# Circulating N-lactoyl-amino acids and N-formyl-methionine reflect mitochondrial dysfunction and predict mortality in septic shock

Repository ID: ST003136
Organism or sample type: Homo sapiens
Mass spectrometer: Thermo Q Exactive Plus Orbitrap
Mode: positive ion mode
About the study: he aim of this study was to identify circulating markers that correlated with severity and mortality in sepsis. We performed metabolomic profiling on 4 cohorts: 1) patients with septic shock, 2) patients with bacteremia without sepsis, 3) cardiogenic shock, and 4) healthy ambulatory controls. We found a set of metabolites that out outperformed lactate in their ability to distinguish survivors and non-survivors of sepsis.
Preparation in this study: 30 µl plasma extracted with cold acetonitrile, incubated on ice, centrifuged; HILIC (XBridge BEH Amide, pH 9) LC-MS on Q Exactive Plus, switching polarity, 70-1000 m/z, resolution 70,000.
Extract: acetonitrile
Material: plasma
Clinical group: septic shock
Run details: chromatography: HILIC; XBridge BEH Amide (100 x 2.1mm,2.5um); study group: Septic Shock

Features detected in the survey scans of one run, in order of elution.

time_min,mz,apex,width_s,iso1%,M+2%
4.09,531.256,3.0e5,6,-,-
4.09,624.268,3.0e5,6,-,-
4.09,359.112,2.7e5,6,-,-
4.09,93.070,2.5e5,5,-,-
4.09,540.274,1.9e5,7,-,-
4.09,430.264,1.3e5,7,-,-
4.09,156.102,1.2e5,7,-,-
4.09,629.389,8.6e4,12,-,-
4.09,156.077,6.9e4,35,-,-
4.09,673.352,6.0e4,9,-,-
4.09,239.064,5.7e4,12,-,-
4.11,281.031,1.1e6,5,-,-
4.11,190.086,9.1e5,7,9,-
4.11,302.103,7.4e5,6,-,-
4.11,144.081,7.0e5,7,12,-
4.11,207.113,5.7e5,7,-,-
4.11,253.056,5.4e5,5,-,-
4.11,77.038,4.7e5,5,-,-
4.11,257.074,4.2e5,5,-,-
4.11,386.238,4.1e5,5,-,-
4.11,198.062,3.6e5,5,-,-
4.11,666.387,3.2e5,6,-,-
4.11,397.111,3.2e5,5,-,-
4.11,759.287,3.1e5,7,58,-
4.11,546.197,3.0e5,6,24,-
4.11,102.046,2.7e5,5,-,-
4.11,668.401,2.6e5,7,-,-
4.11,260.047,2.3e5,6,-,-
4.11,426.284,2.1e5,6,-,-
4.11,325.162,2.0e5,3,-,-
4.11,758.569,2.0e5,7,40,-
4.11,428.172,1.9e5,6,-,-
4.11,104.062,1.8e5,7,-,-
4.11,317.102,1.6e5,6,-,-
4.11,105.070,1.6e5,8,-,-
4.11,364.225,1.6e5,6,-,-
4.11,760.584,1.6e5,10,-,-
4.11,534.233,1.5e5,7,-,-
4.11,400.171,1.4e5,6,-,-
4.11,285.075,1.4e5,6,-,-
4.11,408.179,1.4e5,10,-,-
4.11,611.343,1.1e5,7,-,-
4.11,786.598,1.1e5,8,-,-
4.11,781.268,1.0e5,7,-,-
4.11,229.155,9.9e4,7,-,-
4.11,226.024,9.0e4,8,-,-
4.11,305.163,7.9e4,7,-,-
4.11,147.113,7.7e4,9,-,-
4.11,170.092,7.0e4,19,-,-
4.11,659.329,6.6e4,10,-,-
4.11,788.613,6.3e4,5,-,-
4.11,290.035,6.1e4,9,-,-
4.11,78.046,5.9e4,7,-,-
4.11,327.008,5.8e4,25,-,-
4.13,247.048,1.0e6,5,9,-
4.13,175.079,9.7e5,6,-,-
4.13,261.094,7.2e5,7,-,-
4.13,622.364,4.8e5,5,23,-
4.13,144.102,3.8e5,7,-,-
4.13,342.212,2.8e5,6,-,-
4.13,707.907,2.6e5,6,-,-
4.13,234.167,2.4e5,7,-,-
4.13,337.142,2.1e5,21,-,-
4.13,148.076,1.7e5,7,-,-
4.13,423.126,1.6e5,5,-,-
4.13,74.024,1.5e5,7,-,-
4.13,175.119,1.5e5,13,-,-
4.13,318.077,1.3e5,6,-,-
4.13,115.075,1.3e5,6,-,-
4.13,158.118,1.1e5,9,-,-
4.13,314.148,1.0e5,14,-,-
4.13,117.057,9.6e4,8,-,-
4.13,164.924,9.5e4,7,-,-
4.13,301.049,9.4e4,7,-,-
4.13,301.118,9.3e4,7,-,-
4.13,207.102,8.1e4,12,-,-
4.13,404.191,7.9e4,8,-,-
4.13,203.053,7.3e4,13,-,-
4.13,431.183,7.1e4,5,-,-
4.13,476.175,7.1e4,9,-,-
4.13,375.098,6.2e4,9,-,-
4.13,224.095,5.6e4,32,-,-
4.15,136.076,1.1e6,7,-,-
4.15,578.338,8.4e5,6,29,-
4.15,146.060,6.7e5,6,-,-
4.15,492.161,5.2e5,6,-,-
4.15,120.045,3.7e5,7,-,-
4.15,281.113,3.6e5,5,30,-
4.15,166.013,3.4e5,8,-,-
4.15,85.028,3.0e5,7,-,-
4.15,303.095,2.9e5,5,-,-
4.15,651.371,2.9e5,8,29,-
4.15,163.086,2.8e5,7,-,-
4.15,794.469,2.7e5,6,63,-
4.15,275.124,2.7e5,7,-,-
4.15,894.010,2.2e5,5,-,-
4.15,174.055,2.1e5,7,-,-
4.15,497.116,1.9e5,5,-,-
4.15,120.036,1.6e5,7,-,-
4.15,547.304,1.5e5,5,-,-
4.15,210.090,1.5e5,6,-,-
4.15,236.170,1.4e5,5,-,-
4.15,74.071,1.4e5,6,-,-
4.15,723.881,1.4e5,6,-,-
4.15,516.274,1.3e5,7,-,-
4.15,578.416,1.2e5,6,-,-
4.15,477.213,1.1e5,8,-,-
4.15,173.081,1.0e5,5,-,-
4.15,371.124,9.9e4,6,-,-
4.15,150.055,9.5e4,6,-,-
4.15,130.050,8.8e4,6,-,-
4.15,279.159,6.2e4,39,-,-
4.15,312.156,5.3e4,25,-,-
4.15,307.006,4.9e4,9,-,-
4.17,302.196,1.0e6,6,21,-
4.17,646.416,5.9e5,7,40,-
4.17,483.080,5.2e5,5,-,-
4.17,269.092,3.4e5,5,-,-
4.17,451.136,3.4e5,10,27,-
4.17,296.149,2.9e5,7,-,-
4.17,653.208,2.8e5,5,-,-
4.17,226.082,2.6e5,8,-,-
4.17,702.952,2.3e5,6,-,-
4.17,513.299,1.8e5,7,31,-
4.17,298.186,1.8e5,5,-,-
4.17,104.049,1.6e5,5,-,-
4.17,149.019,1.5e5,7,-,-
4.17,685.925,8.8e4,5,-,-
4.17,228.027,8.0e4,9,-,-
4.17,399.326,6.1e4,12,-,-
4.19,489.088,5.9e5,6,24,-
4.19,74.096,5.9e5,5,-,-
4.19,154.061,4.1e5,5,-,-
4.19,632.364,3.3e5,8,40,-
4.19,664.369,1.8e5,6,36,-
4.19,654.229,1.3e5,10,44,-
4.19,416.249,1.2e5,3,-,-
4.19,451.215,9.6e4,8,-,-
4.19,304.212,8.7e4,15,-,-
4.19,281.199,8.4e4,10,-,-
4.19,277.069,7.9e4,12,-,-
4.19,495.240,7.6e4,9,-,-
4.19,141.066,6.3e4,21,-,-
4.19,158.081,5.8e4,5,-,-
4.19,220.108,5.5e4,23,-,-
4.21,258.214,3.9e5,15,40,-
4.21,576.219,3.8e5,4,38,-
4.21,287.160,2.6e5,9,-,-
4.21,304.161,2.0e5,8,-,-
4.21,372.223,2.0e5,5,-,-
4.21,268.090,1.6e5,5,-,-
4.21,309.142,1.5e5,6,-,-
4.21,135.003,1.4e5,13,-,-
4.21,217.068,1.4e5,6,-,-
4.21,495.147,1.3e5,8,-,-
4.21,281.150,1.0e5,7,-,-
4.21,138.013,8.7e4,12,-,-
4.21,223.021,8.5e4,6,-,-
4.21,501.199,4.7e4,13,-,-
4.23,815.817,6.1e5,5,-,-
4.23,326.146,2.1e5,7,-,-
4.23,176.066,1.7e5,5,-,-
4.23,219.123,1.3e5,4,-,-
4.23,430.161,1.2e5,8,-,-
4.23,489.299,1.2e5,6,-,-
4.23,385.207,1.1e5,5,-,-
4.23,460.217,1.1e5,6,-,-
4.23,191.081,1.1e5,11,-,-
4.23,515.420,8.6e4,8,-,-
4.23,511.284,7.0e4,6,-,-
4.23,693.362,6.9e4,6,-,-
4.23,311.146,6.2e4,6,-,-
4.23,123.084,4.9e4,14,-,-
4.25,273.048,6.8e5,6,-,-
4.25,985.947,4.4e5,6,32,-
4.25,407.189,2.5e5,7,-,-
4.25,620.400,2.3e5,6,29,-
4.25,328.197,2.0e5,5,-,-
4.25,341.181,1.9e5,6,-,-
4.25,146.118,1.4e5,7,-,-
4.25,188.092,1.2e5,9,-,-
4.25,981.950,9.8e4,5,-,-
4.25,642.384,9.6e4,5,-,-
4.25,170.081,4.8e4,9,-,-
4.27,319.136,8.1e5,6,-,-
4.27,86.427,6.4e5,4,-,-
4.27,363.162,5.7e5,6,-,-
4.27,297.154,4.9e5,6,-,-
4.27,88.318,3.9e5,5,-,-
4.27,173.129,2.6e5,8,-,-
4.27,630.348,2.0e5,9,50,-
4.27,101.105,2.0e5,5,-,-
4.27,184.064,1.7e5,5,-,-
4.27,190.107,1.4e5,6,-,-
4.27,86.426,1.2e5,5,-,-
4.27,305.186,1.2e5,9,-,-
4.27,104.769,1.1e5,6,-,-
4.27,131.278,5.7e4,5,-,-
4.27,386.983,4.7e4,6,-,-
4.27,178.036,4.5e4,21,-,-
